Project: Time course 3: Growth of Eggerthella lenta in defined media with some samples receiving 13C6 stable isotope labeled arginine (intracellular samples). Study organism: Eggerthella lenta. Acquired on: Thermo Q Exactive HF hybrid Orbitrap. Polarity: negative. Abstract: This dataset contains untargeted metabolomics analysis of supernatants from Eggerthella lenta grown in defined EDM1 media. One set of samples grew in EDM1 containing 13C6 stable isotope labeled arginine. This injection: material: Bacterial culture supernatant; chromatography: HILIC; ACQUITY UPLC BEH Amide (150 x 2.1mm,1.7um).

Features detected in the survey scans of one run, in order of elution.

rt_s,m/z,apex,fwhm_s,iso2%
459,238.9319,2.0e4,11,-
459,303.9138,2.0e4,18,-
459,388.8785,1.6e4,11,-
459,142.9322,1.1e4,6,-
459,264.9346,8.7e3,6,-
459,108.9356,7.9e3,8,-
459,133.9237,7.4e3,7,-
460,112.9634,4.6e4,9,-
460,252.9036,3.2e4,17,-
460,116.9963,3.1e4,11,-
460,113.0086,2.8e4,15,-
460,306.9195,2.1e4,11,-
460,132.0303,1.9e4,43,-
460,196.0229,1.2e4,9,-
460,181.9766,1.1e4,6,-
460,130.0395,1.1e4,8,-
460,332.9222,9.4e3,8,-
460,400.9096,8.8e3,6,-
460,145.4160,8.1e3,4,-
460,327.9067,7.7e3,5,-
460,507.8764,1.5e4,8,-
460,100.9412,1.4e4,9,-
460,308.9164,1.2e4,8,-
460,132.0604,1.0e4,16,-
460,128.0717,9.4e3,16,-
461,398.8871,2.2e4,9,-
461,511.8534,1.5e4,9,-
461,115.5703,9.7e3,3,-
462,144.8907,7.5e4,10,-
462,396.8914,6.0e4,10,-
462,342.8728,3.3e4,8,-
462,439.8889,2.4e4,8,-
462,274.8855,1.6e4,6,-
462,478.8488,1.5e4,8,-
462,546.8361,1.2e4,4,-
462,144.9349,1.1e4,5,-
462,92.0255,9.4e3,20,-
462,170.9443,9.3e3,13,-
462,588.8985,7.7e4,6,-
462,144.9543,6.7e4,10,-
462,91.0191,4.0e4,6,-
462,144.9172,3.9e4,8,-
462,656.8862,3.3e4,5,-
462,144.9179,3.2e4,4,-
462,464.8791,3.1e4,8,-
462,410.8609,2.6e4,9,-
462,165.0558,2.3e4,7,-
462,724.8740,2.0e4,4,-
462,117.0557,1.5e4,17,-
462,374.9070,1.4e4,9,-
462,469.9137,1.3e4,9,-
462,579.8410,9.4e3,7,-
462,212.9895,7.7e3,27,-
463,530.8663,3.4e4,8,-
463,532.8665,2.0e4,9,-
463,598.8538,1.9e4,8,-
463,600.8544,1.3e4,6,-
463,322.9140,7.6e3,8,-
464,462.8786,5.0e4,10,-
464,401.9259,1.8e4,9,-
464,265.9508,1.6e4,15,-
464,103.0231,1.1e4,16,-
464,333.9383,3.0e4,10,-
465,171.9318,5.4e4,34,-
465,84.9907,9.6e3,13,-
466,100.9530,4.5e4,7,-
466,130.9365,1.7e4,28,-
466,201.9577,1.6e4,17,-
466,117.0434,1.6e4,7,-
466,161.9030,1.2e4,34,-
466,542.8215,1.1e4,9,-
466,192.8904,1.0e4,15,-
466,112.0404,1.0e4,61,-
466,108.9356,1.0e4,78,-
466,122.0248,9.3e3,14,-
466,232.9447,7.1e3,5,-
467,192.9002,3.8e4,74,-
467,275.8800,2.8e4,25,-
467,472.8340,2.8e4,8,-
467,229.8744,2.5e4,40,-
467,98.9069,2.1e4,12,-
467,145.9310,1.9e4,21,-
467,336.8590,1.8e4,24,-
467,474.8349,1.6e4,12,-
467,540.8219,1.4e4,14,-
467,406.8471,1.2e4,7,-
467,130.9922,1.2e4,17,-
467,354.8290,1.1e4,21,-
467,148.9103,9.7e3,26,-
467,116.9438,9.5e3,27,-
467,90.0278,8.7e3,9,-
467,225.9055,9.2e3,11,-
468,115.9445,7.6e4,7,-
468,91.0203,4.1e4,7,-
468,386.8416,2.8e4,46,-
468,116.9526,2.6e4,9,-
468,289.8857,1.5e4,25,-
468,307.8563,1.3e4,11,-
468,170.0459,1.1e4,9,-
468,227.8948,8.1e3,5,-
469,206.9060,1.9e4,36,-
469,336.8915,1.2e4,34,-
469,508.7836,9.3e3,9,-
469,475.8376,8.6e3,13,-
469,264.8822,7.2e3,4,-
470,115.8984,8.1e4,9,-
470,174.9297,1.8e4,34,-
470,147.9470,1.3e4,27,-
470,124.9550,8.4e3,13,-
470,91.0096,8.2e3,4,-
470,113.0086,1.6e4,6,-
470,173.8837,1.3e4,28,-
470,158.9391,1.2e4,41,-
470,128.0380,1.1e4,14,-
470,486.8016,9.8e3,12,-
471,202.9291,5.5e4,33,-
471,256.8465,3.4e4,50,-
471,132.9002,2.5e4,36,-
471,408.8237,2.4e4,64,-
471,140.9861,2.2e4,12,-
471,91.0074,1.9e4,7,-
471,173.9672,1.4e4,32,-
471,290.8540,1.1e4,31,-
471,127.0149,1.0e4,21,-
471,236.8706,9.7e3,9,-
471,170.8334,9.3e3,5,-
471,175.9087,8.9e3,19,-
471,404.8464,8.8e3,8,-
471,257.9136,8.2e3,9,-
471,219.9501,7.2e3,9,-
472,146.9337,1.6e4,9,-
472,200.8514,8.5e3,18,-
472,118.0298,7.9e3,14,-
473,144.8912,4.8e4,23,-
473,68.0142,1.6e4,38,-
473,95.0252,9.3e3,9,-
473,186.8881,9.1e3,22,-
473,232.9445,7.3e3,5,-
474,144.9544,4.1e4,12,-
474,192.9114,2.1e4,26,-
474,244.8488,1.9e4,19,-
474,295.8313,1.4e4,22,-
474,239.8715,1.2e4,9,-
474,372.8082,1.2e4,31,-
474,138.8901,7.3e3,6,-
475,200.8589,5.8e4,17,-
475,100.9517,4.8e4,22,-
475,175.9246,3.2e4,28,-
475,97.9314,1.9e4,33,-
475,335.9124,1.2e4,13,-
475,162.9138,9.5e3,23,-
475,135.8948,6.3e4,41,-
475,100.9155,6.0e4,12,-
475,216.8538,5.8e4,30,-
475,188.9333,3.9e4,106,-
475,144.9301,2.7e4,18,-
475,388.8421,1.6e4,41,-
475,92.9290,1.3e4,60,-
475,201.8592,1.3e4,14,-
475,85.9466,1.2e4,33,-
475,436.8186,1.2e4,19,-
475,189.0882,1.0e4,17,-
475,277.8286,9.5e3,17,-
475,190.8801,8.9e3,85,-
475,170.0458,7.7e3,15,-
475,238.9132,7.7e3,12,-
476,311.8338,1.2e4,9,-
476,147.9391,7.3e3,16,-
477,100.9375,2.0e4,16,-
477,212.0180,1.3e4,15,-
477,234.8200,8.1e3,16,-
477,125.0356,7.8e3,10,-
478,90.9873,4.5e4,7,-
478,115.9169,3.5e4,17,-
478,171.9470,3.3e4,62,-
478,252.9168,7.1e3,8,-
479,161.9137,6.2e4,89,-
479,165.8945,5.6e4,78,-
479,183.9344,1.7e4,30,-
479,284.8414,1.2e4,23,-
479,122.0248,1.1e4,7,-
479,137.8981,8.9e3,7,-
479,213.0731,8.0e3,17,-
479,181.9472,7.7e3,9,-
479,196.9102,7.5e3,16,-
479,279.8568,7.3e3,13,-
480,119.9075,5.5e4,24,-
480,100.9147,5.1e4,20,-
480,91.0191,4.6e4,12,-
480,294.8310,4.3e4,49,-
480,100.9301,1.7e4,6,-
480,189.9212,1.7e4,6,-
480,185.9113,1.6e4,38,-
480,217.8541,1.4e4,26,-
480,191.9323,1.3e4,54,-
480,257.8468,1.1e4,21,-
480,221.9143,1.0e4,34,-
480,242.8732,1.0e4,13,-
480,105.0194,9.1e3,11,-
480,306.9196,9.0e3,16,-
480,127.9420,8.8e3,13,-
480,174.8642,7.7e3,21,-
480,99.9075,7.4e3,29,-
480,137.8918,2.0e4,31,-
480,231.9961,9.7e3,15,-
480,192.9331,7.9e3,5,-
481,333.8964,8.6e3,9,-
482,115.9442,7.6e4,7,-
482,173.8856,1.3e4,9,-
482,218.8536,1.2e4,23,-
482,116.0376,1.1e4,12,-
482,119.0241,9.7e3,57,-
482,217.9011,9.7e3,94,-
482,286.8415,9.5e3,27,-
482,264.8822,9.0e3,6,-
482,410.8238,8.7e3,19,-
482,135.9024,8.6e3,14,-
482,185.0933,8.0e3,27,-
482,160.0615,7.8e3,8,-
482,134.9235,7.8e3,25,-
482,120.9077,7.7e3,9,-
482,476.8322,7.1e3,9,-
482,91.0204,3.8e4,4,-
482,100.9531,3.6e4,5,-
482,100.9159,3.3e4,6,-
482,144.9569,3.2e4,6,-
482,144.8933,2.5e4,7,-
482,116.9527,2.5e4,6,-
482,116.9065,2.2e4,6,-
482,61.9976,1.6e4,4,-
482,147.0001,1.4e4,6,-
482,113.0087,1.2e4,6,-
482,340.7964,1.0e4,47,-
482,173.9699,8.9e3,4,-
483,212.1341,1.2e4,6,-
483,420.8691,8.6e3,11,-
484,115.8985,7.5e4,5,-
484,348.8596,1.1e4,17,-
484,215.0100,7.8e3,10,-
484,443.8659,7.8e3,5,-
484,261.8512,7.4e3,3,-
484,303.8964,7.3e3,4,-
484,345.8941,7.1e3,17,-
485,229.9011,6.7e4,93,-
485,164.8975,1.9e4,39,-
485,121.9046,1.9e4,26,-
485,390.8381,9.0e3,18,-
485,138.8901,8.7e3,7,-
485,150.0018,8.3e3,17,-
485,126.8811,8.3e3,11,-
485,379.8216,7.8e3,7,-
485,144.9547,4.0e4,7,-
485,190.9767,7.6e3,25,-
486,116.9511,3.2e4,34,-
486,116.9331,2.0e4,18,-
486,144.9320,1.7e4,5,-
486,116.9348,1.1e4,5,-
486,89.9257,8.3e3,4,-
486,182.9195,8.2e3,24,-
486,211.9147,8.0e3,20,-
487,115.9427,6.4e4,5,-
487,148.9391,1.2e4,28,-
487,189.8891,1.2e4,23,-
487,116.0581,1.1e4,46,-
487,231.9183,8.6e3,4,-
487,112.0235,7.7e3,22,-
487,179.9007,7.3e3,6,-
488,91.0003,1.9e4,13,-
488,212.0169,1.1e4,7,-
488,145.9418,9.7e3,29,-
488,147.9392,7.5e3,24,-
488,61.9797,1.6e4,9,-
489,186.8881,7.6e3,15,-
490,100.9355,4.2e4,5,-
490,117.0215,1.5e4,25,-
490,100.9379,1.4e4,12,-
490,196.9220,8.3e3,15,-
490,540.8219,8.2e3,8,-
490,275.8878,7.9e3,8,-
491,318.8730,9.7e3,4,-
491,277.9065,9.4e3,27,-
491,200.8512,7.9e3,9,-
492,100.9298,1.1e4,14,-
492,136.0405,9.1e3,8,-
492,166.8946,7.1e3,8,-
493,138.9706,1.6e4,4,-
493,340.8363,1.3e4,33,-
494,162.9311,1.1e4,36,-
494,203.9369,1.1e4,54,-
494,91.0302,8.6e3,21,-
494,175.8875,8.1e3,18,-
494,212.0635,7.4e3,7,-
494,91.0022,4.8e4,4,-
494,116.9528,2.3e4,19,-
494,354.8289,9.2e3,16,-
494,342.8739,7.7e3,9,-
495,232.9438,7.2e3,13,-
496,90.9869,3.1e4,4,-
497,274.8914,1.1e4,41,-
497,128.0377,9.6e3,3,-
497,398.8872,9.0e3,46,-
497,218.9636,7.2e3,18,-
497,180.8997,4.9e4,102,-
497,146.9322,2.3e4,26,-
497,194.8558,2.2e4,8,-
497,231.8655,1.5e4,21,-
497,142.9818,1.5e4,25,-
497,146.9728,1.2e4,4,-
497,128.0085,1.1e4,27,-
497,216.8762,9.9e3,16,-
497,211.9147,9.5e3,5,-
498,157.9313,1.4e4,47,-
498,165.0226,1.3e4,38,-
498,116.9334,1.1e4,3,-
498,238.9131,9.9e3,25,-
498,95.0252,8.4e3,20,-
498,540.8220,8.3e3,5,-
498,135.9025,8.1e3,4,-
499,96.0092,9.2e3,18,-
499,170.9443,8.7e3,75,-
499,286.8414,7.2e3,15,-
499,146.9980,2.5e4,8,-
499,417.8552,1.4e4,38,-
499,128.0615,1.2e4,8,-
499,144.9321,1.2e4,8,-
499,215.0101,8.9e3,8,-
499,232.9446,7.4e3,10,-
499,324.9081,7.1e3,10,-
500,316.9095,3.1e4,44,-
500,144.9561,2.8e4,10,-
500,240.8710,2.0e4,46,-
500,231.9951,1.9e4,24,-
500,325.8444,1.6e4,13,-
500,123.0088,1.6e4,35,-
500,212.1304,1.5e4,32,-
500,327.8595,1.5e4,9,-
500,234.8724,1.4e4,68,-
500,84.0091,1.1e4,89,-
500,215.0745,1.0e4,84,-
500,242.8732,9.5e3,20,-
500,303.8963,9.1e3,28,-
500,404.8467,8.9e3,34,-
500,249.9425,8.4e3,12,-
500,190.9774,7.8e3,12,-
501,237.8714,1.6e4,25,-
501,231.9183,1.1e4,26,-
501,173.9690,9.4e3,20,-
502,140.9861,3.0e4,27,-
502,100.9152,2.5e4,26,-
502,115.9160,2.3e4,12,-
502,185.9475,1.7e4,27,-
502,138.8602,7.5e3,23,-
503,387.1150,2.9e4,4,-
503,349.8677,2.0e4,53,-
503,182.8967,1.8e4,35,-
503,112.9647,1.5e4,9,-
503,148.9103,9.5e3,26,-
504,61.9976,2.1e4,19,-
504,231.9992,1.3e4,20,-
505,194.8977,1.6e4,68,-
505,128.0088,1.3e4,42,-
505,257.8569,1.3e4,56,-
505,146.9726,1.2e4,14,-
505,300.9202,1.1e4,42,-
505,128.0624,1.1e4,15,-
505,143.9520,8.9e3,38,-
505,158.9787,8.8e3,13,-
505,128.8782,7.8e3,12,-
505,191.9284,7.6e3,9,-
505,100.0405,7.4e3,5,-
505,371.9014,7.2e3,18,-
505,231.8684,1.6e4,17,-
505,238.8702,1.5e4,19,-
506,327.9067,8.1e3,28,-
506,187.9358,7.4e3,11,-
508,248.8873,1.3e4,79,-
508,254.9268,8.9e3,29,-
509,115.8979,4.6e4,25,-
509,90.9879,5.3e4,19,-
509,140.9862,3.1e4,53,-
509,172.8679,1.3e4,45,-
509,174.0020,1.0e4,7,-
509,540.8218,9.9e3,13,-
509,128.0375,9.5e3,9,-
509,345.8944,8.8e3,7,-
509,211.9147,7.8e3,11,-
509,147.9702,7.5e3,30,-
509,186.1137,7.4e3,5,-
509,290.8540,7.3e3,13,-
509,95.9762,7.3e3,8,-
510,136.9098,2.0e4,87,-
510,316.8748,1.5e4,84,-
510,339.8388,1.1e4,31,-
510,189.9405,9.5e3,33,-
510,100.9300,8.7e3,8,-
510,138.8900,8.6e3,9,-
510,215.0101,7.9e3,55,-
511,138.9069,8.6e3,13,-
512,136.8631,3.3e4,100,-
512,435.8945,8.1e3,31,-
